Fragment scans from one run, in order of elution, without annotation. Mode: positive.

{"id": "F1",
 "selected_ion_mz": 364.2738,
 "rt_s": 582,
 "mz": [364.273,298.081,300.890,356.245,362.235,131.006,131.026,327.223,288.121,345.242,221.129,189.971,195.048,226.107,309.073,238.150,149.014,223.054,310.223,347.254,341.240,346.227],
 "intensity": [100.0,42.2,34.1,33.7,30.0,28.5,28.5,27.8,26.7,25.6,22.6,22.2,22.2,21.9,21.9,21.5,21.1,20.4,19.6,18.9,18.2,17.4]}

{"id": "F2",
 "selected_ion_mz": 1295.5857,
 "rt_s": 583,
 "mz": [659.286,660.288,1295.578,661.292,978.444,655.517,1080.722,665.387,656.526,251.240,522.515,1092.352,309.257],
 "intensity": [100.0,41.2,15.4,11.5,8.2,6.3,5.6,5.0,4.6,4.3,4.2,3.8,3.4]}

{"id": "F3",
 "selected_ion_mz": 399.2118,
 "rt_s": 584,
 "mz": [399.211,365.146,376.651,147.116,374.157,377.153,366.153,356.275,356.142,347.139,368.160,105.068,360.222,189.165,244.088,236.147,360.705,385.652,311.869,368.051,347.188,388.682],
 "intensity": [100.0,42.3,28.0,24.8,15.4,11.1,10.6,9.5,9.3,8.6,7.3,7.2,7.2,7.1,7.1,7.0,6.9,6.9,6.8,6.8,6.7,6.7]}

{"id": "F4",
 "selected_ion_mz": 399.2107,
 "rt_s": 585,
 "mz": [399.212,365.148,147.119,376.651,356.146,133.101,377.162,374.152,265.031,195.907,327.881,248.156,340.864,312.826,314.068,338.140,270.014,367.656,184.072,189.166,173.014,321.224],
 "intensity": [100.0,33.5,26.0,15.8,14.9,12.4,11.3,9.0,8.9,8.7,8.6,8.5,8.5,8.3,8.2,8.2,7.8,7.8,7.7,7.7,7.6,7.6]}

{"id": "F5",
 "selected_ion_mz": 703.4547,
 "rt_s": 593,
 "mz": [703.456,566.549,700.493,565.529,567.554,548.537,340.326,322.315,660.294,184.075,659.283,298.309,366.880,561.473,332.238,677.964,664.557,564.530,306.892,679.967,701.484,384.839],
 "intensity": [100.0,50.2,12.9,12.7,12.7,10.4,9.1,8.4,8.4,8.1,8.1,8.0,6.5,6.2,6.1,6.1,5.9,5.8,5.7,5.7,5.3,5.2]}

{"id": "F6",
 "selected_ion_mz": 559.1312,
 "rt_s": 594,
 "mz": [301.211,559.133,302.216,270.278,433.834,425.265,303.210,313.207,515.137],
 "intensity": [100.0,93.3,12.2,10.5,7.5,7.2,6.2,5.6,5.4]}

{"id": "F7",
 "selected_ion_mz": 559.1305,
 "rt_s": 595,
 "mz": [559.129,301.206,303.205,302.213,292.265],
 "intensity": [100.0,19.4,9.0,8.6,4.7]}

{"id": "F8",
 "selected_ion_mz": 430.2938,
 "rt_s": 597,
 "mz": [430.292,313.210,318.160,427.294,175.134,322.894,324.315,331.214,335.208,427.343,301.221,314.213],
 "intensity": [100.0,14.2,10.6,10.6,8.5,8.3,7.5,6.3,5.8,5.5,5.1,5.1]}

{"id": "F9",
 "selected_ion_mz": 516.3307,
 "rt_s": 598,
 "mz": [516.328,220.138,175.111,344.182,174.130,230.117,202.121,249.132,364.238,359.234,513.379,251.908,483.358,356.236,482.034,158.967,203.103,381.295,355.232,456.309,472.829],
 "intensity": [100.0,12.6,12.2,12.0,10.9,10.8,10.0,9.4,9.2,8.1,8.1,8.0,8.0,7.6,7.6,7.4,6.6,6.6,6.5,5.3,5.2]}

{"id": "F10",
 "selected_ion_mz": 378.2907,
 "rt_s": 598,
 "mz": [378.291,112.026,245.160,223.050,323.225,341.234,313.203,359.244,297.232,360.254,295.195,130.998,359.792,331.039,103.027,121.033,359.411,113.027,331.221,324.221,340.873,341.195],
 "intensity": [100.0,21.8,15.2,11.1,6.4,6.2,5.6,4.8,3.8,3.1,3.0,3.0,2.9,2.6,2.5,2.4,2.4,2.3,2.3,2.3,1.9,1.6]}

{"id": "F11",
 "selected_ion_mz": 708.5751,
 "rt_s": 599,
 "mz": [566.554,353.262,567.552,526.390,526.895,568.554,708.571,340.319,527.401,235.134,322.308,705.450,548.533,450.465,704.453,341.324,359.239,378.789,386.939,468.495,502.381,529.889],
 "intensity": [100.0,38.2,31.4,28.8,28.8,27.9,26.5,23.5,18.0,15.8,14.0,12.8,12.5,11.4,11.4,10.6,10.0,8.8,8.5,8.5,8.3,8.3]}

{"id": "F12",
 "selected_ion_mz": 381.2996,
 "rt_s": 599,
 "mz": [381.298,378.791,112.028,379.294,131.002,378.290,245.160,341.235,323.224,149.012,324.237,359.246,223.049,331.219,342.244,313.206,103.023,360.249,121.036,114.023,112.990,246.157],
 "intensity": [100.0,22.0,15.6,12.9,11.6,8.8,8.7,7.7,7.7,6.1,5.5,5.4,4.9,3.9,3.4,3.4,2.9,2.9,2.3,2.2,2.1,1.9]}

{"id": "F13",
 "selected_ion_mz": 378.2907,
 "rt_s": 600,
 "mz": [378.289,112.029,223.050,341.236,131.001,359.246,323.224,245.160,149.012,121.033,342.240,360.252,324.226,113.028,103.024,132.003,331.210,112.993,246.157,224.057,109.103,114.023],
 "intensity": [100.0,43.2,20.8,16.7,12.3,11.3,10.4,9.3,6.2,4.3,3.5,3.4,3.1,2.5,1.9,1.8,1.8,1.8,1.7,1.6,1.4,1.4]}

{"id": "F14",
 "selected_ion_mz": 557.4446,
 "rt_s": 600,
 "mz": [378.290,378.792,245.159,112.028,557.444,223.048,379.293,379.789,341.240,415.269,323.224,380.286,359.245,131.002,246.165,224.055,341.307,416.272,342.240,114.024,360.244,149.013],
 "intensity": [100.0,56.6,32.5,29.6,25.0,22.9,20.8,9.0,7.9,6.7,6.3,6.0,4.6,4.2,3.9,3.4,2.9,2.8,2.8,2.6,2.3,2.1]}

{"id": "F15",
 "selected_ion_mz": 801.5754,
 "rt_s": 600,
 "mz": [443.267,341.236,323.226,359.247,801.576,397.265,444.271,415.272,755.569,324.224,756.569,342.241,360.254,461.280,341.300,445.282,757.580,446.273,343.229,401.262,367.250,576.921],
 "intensity": [100.0,80.7,47.4,43.2,31.7,23.3,22.1,21.2,20.9,19.8,16.8,16.3,14.9,9.5,9.3,8.1,7.7,6.0,5.6,5.5,5.3,5.3]}

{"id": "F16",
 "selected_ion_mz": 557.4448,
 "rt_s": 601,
 "mz": [112.028,378.289,245.159,378.791,223.050,557.444,415.271,341.235,379.289,121.032,323.227,246.162,131.001,359.248,149.014,380.285,224.053,416.277,109.100,114.022,342.241,113.030],
 "intensity": [100.0,85.5,82.1,55.4,46.1,24.2,19.9,16.8,13.6,12.8,12.5,7.9,7.8,7.3,7.2,6.8,5.8,4.7,4.6,4.3,4.2,4.1]}

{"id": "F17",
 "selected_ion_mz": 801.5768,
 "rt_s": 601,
 "mz": [443.267,359.248,341.237,323.225,801.573,755.574,444.273,415.272,342.236,397.260,324.231,756.570,445.282,461.278,360.248,377.259,757.592,443.349,663.532,449.280,385.264,397.773],
 "intensity": [100.0,71.3,65.7,44.5,31.5,30.9,21.4,19.5,17.1,15.3,13.5,12.5,9.8,8.4,8.2,7.3,7.0,6.1,5.9,5.1,4.9,4.5]}

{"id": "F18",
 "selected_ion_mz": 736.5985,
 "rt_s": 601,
 "mz": [381.299,382.301,378.290,557.443,378.791,245.159,557.945,379.291,558.447,383.303],
 "intensity": [100.0,16.1,13.0,7.8,6.5,5.8,5.2,2.3,2.1,1.4]}

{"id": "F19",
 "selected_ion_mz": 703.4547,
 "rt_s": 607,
 "mz": [703.451,566.551,235.135,526.394,567.555,526.885,226.128,527.394,340.322,548.532,660.282,569.389,564.533,299.187,420.183,565.540,341.317,95.083,323.226,659.274,351.152,562.499],
 "intensity": [100.0,17.0,8.2,7.9,7.7,7.3,4.9,4.4,4.0,3.6,3.3,3.3,3.2,3.0,2.9,2.9,2.8,2.8,2.8,2.7,2.6,2.6]}

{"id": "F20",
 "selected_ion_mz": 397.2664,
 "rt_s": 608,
 "mz": [378.290,378.789,379.290,341.239,112.028,323.223,359.246,223.048,342.239,224.050,131.003,379.789,324.226,380.285,121.038,378.243,342.310,377.694,149.011,360.249,387.174,254.169],
 "intensity": [100.0,72.3,20.6,18.4,16.1,14.8,11.8,11.4,8.6,5.5,5.3,5.2,3.5,3.1,2.9,2.8,2.7,2.7,2.4,2.4,2.2,2.1]}

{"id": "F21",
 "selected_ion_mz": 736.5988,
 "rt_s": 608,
 "mz": [381.301,382.302,378.291,557.443,378.792,557.945,379.293,558.446,245.160,383.303,381.949,379.793,558.948,380.287],
 "intensity": [100.0,40.1,28.1,15.8,15.3,8.4,6.2,4.2,4.1,3.2,2.6,1.4,1.2,1.0]}

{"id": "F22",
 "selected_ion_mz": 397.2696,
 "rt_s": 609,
 "mz": [378.290,378.791,341.236,379.291,323.226,359.246,149.015,131.002,112.027,379.794,223.048,245.160,387.299,380.282,112.989,360.249,377.941,342.235,377.025,151.144,185.034,324.223],
 "intensity": [100.0,37.5,16.7,10.7,9.3,7.9,7.8,7.8,6.0,5.6,4.9,4.2,2.9,2.6,2.2,2.0,1.7,1.6,1.6,1.6,1.6,1.5]}

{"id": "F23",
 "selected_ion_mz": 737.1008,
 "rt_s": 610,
 "mz": [381.301,382.302,378.291,378.792,557.445,557.945,379.294,383.304,558.447,381.945,245.159,558.947,380.287],
 "intensity": [100.0,52.7,29.9,16.1,15.3,11.4,6.0,4.4,3.9,3.1,2.9,1.2,1.0]}

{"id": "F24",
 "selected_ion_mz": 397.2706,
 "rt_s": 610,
 "mz": [378.290,378.792,379.290,323.225,341.235,131.001,359.246,112.027,149.015,223.049,245.153,342.239,379.788,378.929,387.296,370.810,343.244,224.049,378.994,179.024,95.096,167.020],
 "intensity": [100.0,53.4,24.3,17.3,14.3,14.1,13.9,9.3,6.5,5.8,5.0,4.2,4.0,3.9,3.0,2.7,2.7,2.2,2.2,2.2,2.1,2.1]}

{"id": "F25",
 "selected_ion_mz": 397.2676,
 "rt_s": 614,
 "mz": [378.289,378.790,379.291,341.237,223.050,359.247,323.229,112.029,379.792,387.298,380.285,360.244,245.162,121.030,224.056,149.012,324.233,131.001,342.241,238.948,340.091,343.241],
 "intensity": [100.0,48.4,21.2,16.7,11.2,11.0,8.8,5.4,4.7,4.7,4.4,4.2,3.9,3.7,3.5,3.4,3.2,3.2,2.9,2.3,2.3,2.1]}

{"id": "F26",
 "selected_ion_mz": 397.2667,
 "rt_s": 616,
 "mz": [378.289,378.790,359.246,379.295,223.048,131.001,341.234,112.027,323.225,245.160,380.282,387.793,208.145,379.786,360.249,149.012,226.152,224.056,166.010,397.273,387.299,341.313],
 "intensity": [100.0,40.7,10.7,10.4,9.7,9.0,8.7,8.6,7.2,4.5,3.8,3.5,3.2,2.9,2.8,2.8,2.8,2.3,2.2,2.1,2.0,1.9]}

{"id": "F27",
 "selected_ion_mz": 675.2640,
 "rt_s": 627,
 "mz": [407.142,435.281,675.263,590.470,408.148,591.470,659.495,572.462,128.032,417.258,564.731,348.254,660.508,637.312,536.537,592.789,436.283,433.293,453.194,544.474,250.256,349.249],
 "intensity": [100.0,93.5,90.2,78.7,30.0,24.8,22.6,20.4,18.7,18.5,15.7,15.0,14.3,14.1,12.8,12.6,12.0,11.9,11.7,11.7,11.5,11.3]}

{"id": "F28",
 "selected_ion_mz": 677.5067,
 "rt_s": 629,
 "mz": [677.511,590.475,435.280,591.478,675.265,407.143,436.288,348.244,615.516,664.480,544.466,417.265,513.839,654.679,496.825,589.419,590.418,408.170,637.309,675.529,659.645,128.030],
 "intensity": [100.0,34.7,33.2,21.4,18.8,16.8,11.2,11.0,8.6,7.3,7.2,7.0,6.8,6.7,6.4,6.4,6.4,5.7,5.5,5.5,5.3,5.0]}

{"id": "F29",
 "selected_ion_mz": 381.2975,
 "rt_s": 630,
 "mz": [381.297,90.981,296.196,295.192],
 "intensity": [100.0,8.0,6.1,5.5]}

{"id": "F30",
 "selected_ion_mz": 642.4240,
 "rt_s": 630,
 "mz": [642.422,639.563,640.575,383.332,401.337,410.340,414.844,602.937,130.087,479.790],
 "intensity": [100.0,22.0,19.9,10.7,8.4,8.4,7.6,6.8,6.1,5.2]}

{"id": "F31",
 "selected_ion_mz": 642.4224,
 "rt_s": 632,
 "mz": [642.421,639.564,640.569,129.104,471.104,594.827,383.324,172.111,401.337],
 "intensity": [100.0,19.0,13.5,8.4,6.2,4.4,4.1,3.9,3.6]}

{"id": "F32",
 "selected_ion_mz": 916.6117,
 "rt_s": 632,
 "mz": [452.805,789.993,916.608,825.635,565.959,789.961,659.362],
 "intensity": [100.0,93.2,62.2,60.8,59.5,56.7,54.1]}

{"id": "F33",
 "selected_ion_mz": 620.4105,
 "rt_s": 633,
 "mz": [620.410,617.474,115.085,352.279,554.836,618.474,550.358,608.468,551.352,367.360,617.513,617.406,351.299],
 "intensity": [100.0,13.5,12.7,10.2,10.2,9.0,8.1,7.7,7.6,7.2,6.8,5.5,4.7]}

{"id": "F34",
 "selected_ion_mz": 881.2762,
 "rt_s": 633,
 "mz": [471.103,473.102,472.109,172.115,474.105,475.098,128.145,286.037,473.180,397.177,174.108,476.100,287.037,395.149,288.029],
 "intensity": [100.0,58.5,30.4,29.0,11.6,11.3,4.9,4.5,3.6,3.4,3.3,3.3,3.1,2.7,2.6]}

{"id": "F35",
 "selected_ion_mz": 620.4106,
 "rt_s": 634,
 "mz": [620.411,115.086,549.328,133.099,237.226,383.328,617.452,159.080,366.319,526.562,618.462,365.329,351.304,572.791,333.289,617.541,551.386,617.414],
 "intensity": [100.0,7.6,4.5,4.1,3.4,3.2,2.9,2.6,2.5,2.4,2.4,2.2,2.2,1.9,1.9,1.9,1.6,1.6]}

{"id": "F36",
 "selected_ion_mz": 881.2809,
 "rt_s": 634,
 "mz": [471.105,473.102,472.105,172.115,474.106,288.038,475.107,665.656,173.120,184.083,286.035,268.882,116.051,397.165,476.120],
 "intensity": [100.0,67.9,41.9,35.4,20.0,19.3,13.2,10.3,9.3,7.9,7.0,6.6,5.5,4.7,4.3]}

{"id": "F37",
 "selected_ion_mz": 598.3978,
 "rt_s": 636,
 "mz": [598.396,595.394,562.380,356.108,393.216,596.342,596.785],
 "intensity": [100.0,6.0,5.8,5.7,5.1,5.0,3.4]}

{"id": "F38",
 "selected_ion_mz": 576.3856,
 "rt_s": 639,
 "mz": [576.385,573.434,392.851,460.805,528.824,574.377,573.382,574.473,456.554,302.868,303.882,511.155,573.880,311.104,565.894,468.799,220.931,370.866,411.867,574.555,465.250,534.841],
 "intensity": [100.0,5.1,4.3,4.3,4.2,4.2,3.9,3.8,3.7,3.6,3.3,3.3,3.1,3.0,2.9,2.7,2.7,2.7,2.5,2.4,2.3,2.3]}

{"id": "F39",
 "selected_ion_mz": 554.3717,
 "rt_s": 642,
 "mz": [554.368,294.314,543.892,409.699,552.805,552.422,551.100,443.267,240.918,552.320,239.055,322.343,460.799,308.901],
 "intensity": [100.0,3.6,3.6,3.5,3.4,3.3,3.3,3.2,2.5,2.5,2.5,2.4,2.2,2.1]}

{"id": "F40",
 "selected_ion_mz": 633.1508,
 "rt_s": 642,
 "mz": [633.150,158.974,226.950,205.163,599.908,355.051,530.773,362.927,527.834,588.746,430.914,526.818,598.393],
 "intensity": [100.0,7.8,7.6,7.4,7.3,6.7,6.4,4.8,4.8,4.8,4.6,4.5,4.5]}

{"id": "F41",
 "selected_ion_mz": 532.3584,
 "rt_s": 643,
 "mz": [532.358,257.296,530.415,177.121,414.795,466.215,529.409,489.344,329.243,415.812,530.260],
 "intensity": [100.0,12.0,9.4,7.9,7.9,7.0,5.9,5.7,5.5,5.5,5.1]}

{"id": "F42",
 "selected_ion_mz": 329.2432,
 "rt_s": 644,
 "mz": [329.242,286.285,285.285,248.950,240.268],
 "intensity": [100.0,11.5,7.1,6.9,5.3]}

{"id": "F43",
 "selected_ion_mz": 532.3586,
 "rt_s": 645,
 "mz": [532.360,465.215,329.239,476.210,467.222,463.298,530.402,465.317],
 "intensity": [100.0,9.8,4.5,4.5,4.3,4.3,3.8,3.1]}

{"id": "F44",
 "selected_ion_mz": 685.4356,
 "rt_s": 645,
 "mz": [685.437,329.241,532.856,683.570,683.430,683.518,607.499,339.029,466.217,341.242,523.462,613.372,381.303,323.225,359.237],
 "intensity": [100.0,10.0,9.0,8.3,8.2,7.9,7.4,6.7,6.7,6.0,6.0,6.0,5.4,5.1,4.3]}

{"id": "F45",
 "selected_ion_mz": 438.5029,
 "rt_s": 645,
 "mz": [438.504,249.204,435.368,409.175,242.280],
 "intensity": [100.0,15.2,10.5,6.9,5.5]}

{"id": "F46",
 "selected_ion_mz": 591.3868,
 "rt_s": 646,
 "mz": [591.383,479.260,589.430,367.138,572.461,334.239,588.426,313.277,502.381,210.123,461.247,535.352,554.367,424.210,184.075,322.874,335.251,252.270,588.549,329.241],
 "intensity": [100.0,13.7,10.2,9.7,9.0,8.6,8.3,8.0,7.1,6.2,5.8,5.5,5.5,5.0,4.9,4.9,4.8,4.5,4.2,4.0]}

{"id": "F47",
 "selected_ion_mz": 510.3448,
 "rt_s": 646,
 "mz": [510.344,469.285,382.849,129.988,221.137,508.360,507.428,449.801,507.395],
 "intensity": [100.0,6.6,6.1,5.9,4.8,4.7,4.1,4.0,3.8]}

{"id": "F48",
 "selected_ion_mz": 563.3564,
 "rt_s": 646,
 "mz": [563.356,560.396,561.401,197.082,226.957,133.063,532.350,503.331,339.101,105.070,179.073,276.124,362.937,279.081,151.081,391.198],
 "intensity": [100.0,26.0,21.0,14.8,9.7,8.5,8.4,7.2,7.1,7.0,6.0,5.8,5.6,5.5,4.8,4.8]}

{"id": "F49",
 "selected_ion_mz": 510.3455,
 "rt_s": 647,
 "mz": [510.344,158.017,491.485,267.293,282.164,507.379,507.319,471.104,507.856,508.357,284.296,469.259],
 "intensity": [100.0,4.2,3.6,3.3,3.3,3.1,2.8,2.8,2.6,2.6,2.4,2.3]}

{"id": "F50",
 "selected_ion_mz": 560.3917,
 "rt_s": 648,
 "mz": [560.391,179.070,181.122,197.083,151.077,391.207,558.369,182.121,448.260,161.060,444.882,503.332,222.903,401.210,239.104,95.090,276.137],
 "intensity": [100.0,35.4,34.6,30.5,25.7,23.2,23.2,20.1,17.7,17.4,17.2,16.7,15.0,14.5,13.1,10.7,9.4]}

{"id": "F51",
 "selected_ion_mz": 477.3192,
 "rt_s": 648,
 "mz": [477.319,474.105,475.099,362.846,135.112,153.051,172.115,475.310,475.429],
 "intensity": [100.0,16.3,9.9,8.0,7.5,7.4,6.5,5.6,5.6]}

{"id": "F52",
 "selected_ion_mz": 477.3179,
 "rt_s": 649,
 "mz": [477.320,153.053,365.196,366.206,475.330,136.031,334.755,417.306,475.101,172.115,475.376,235.066,200.936],
 "intensity": [100.0,14.6,8.5,3.9,3.6,3.4,3.2,3.0,2.8,2.5,2.4,2.1,2.0]}

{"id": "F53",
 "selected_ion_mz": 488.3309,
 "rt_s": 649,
 "mz": [488.333,468.689,222.903,485.370],
 "intensity": [100.0,7.3,4.9,4.9]}

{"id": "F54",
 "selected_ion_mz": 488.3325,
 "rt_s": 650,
 "mz": [488.333,486.386,240.924,402.290,439.365,262.902,222.910,351.701,486.316,376.896,485.380,359.271,382.828],
 "intensity": [100.0,7.8,7.7,6.2,5.9,5.7,5.5,5.1,5.1,4.9,4.0,3.9,3.9]}

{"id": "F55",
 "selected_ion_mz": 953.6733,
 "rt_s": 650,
 "mz": [953.667,823.444,297.078],
 "intensity": [100.0,7.0,6.4]}

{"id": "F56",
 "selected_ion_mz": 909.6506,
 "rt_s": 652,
 "mz": [909.648,259.176,773.139,260.216,584.394,634.429],
 "intensity": [100.0,8.7,6.2,5.8,5.6,4.2]}

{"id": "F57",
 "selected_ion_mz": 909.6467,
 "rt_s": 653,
 "mz": [909.643,650.767,259.182,344.189,635.441,708.455,709.463],
 "intensity": [100.0,6.9,5.4,5.2,3.9,3.5,3.4]}

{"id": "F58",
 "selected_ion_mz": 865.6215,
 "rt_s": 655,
 "mz": [865.619,477.315,478.320,863.626,171.060,727.543,668.736,418.294,862.506],
 "intensity": [100.0,16.8,10.4,5.1,4.4,4.4,4.2,3.0,2.9]}

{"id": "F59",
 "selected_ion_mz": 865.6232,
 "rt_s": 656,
 "mz": [865.621,477.319,478.327,661.466,201.138,500.261,507.152,863.588,171.069,262.122,732.486,789.168,172.116,172.067,471.106],
 "intensity": [100.0,20.5,8.5,5.0,3.9,3.8,3.6,3.6,3.4,3.4,3.4,3.1,2.8,2.4,2.3]}

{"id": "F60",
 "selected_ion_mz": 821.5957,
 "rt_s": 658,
 "mz": [821.592,819.533,274.075,539.744,619.748,819.601,680.413,756.705],
 "intensity": [100.0,8.0,6.5,6.5,6.3,6.3,4.4,4.2]}

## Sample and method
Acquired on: maXis
Sample: time: month 3 (visit 3); clinical group: chronic periodontitis; method: C18 reversed-phase UPLC, maXis Q-TOF, positive ESI
Title: Periodontitis
Tags: periodontitis
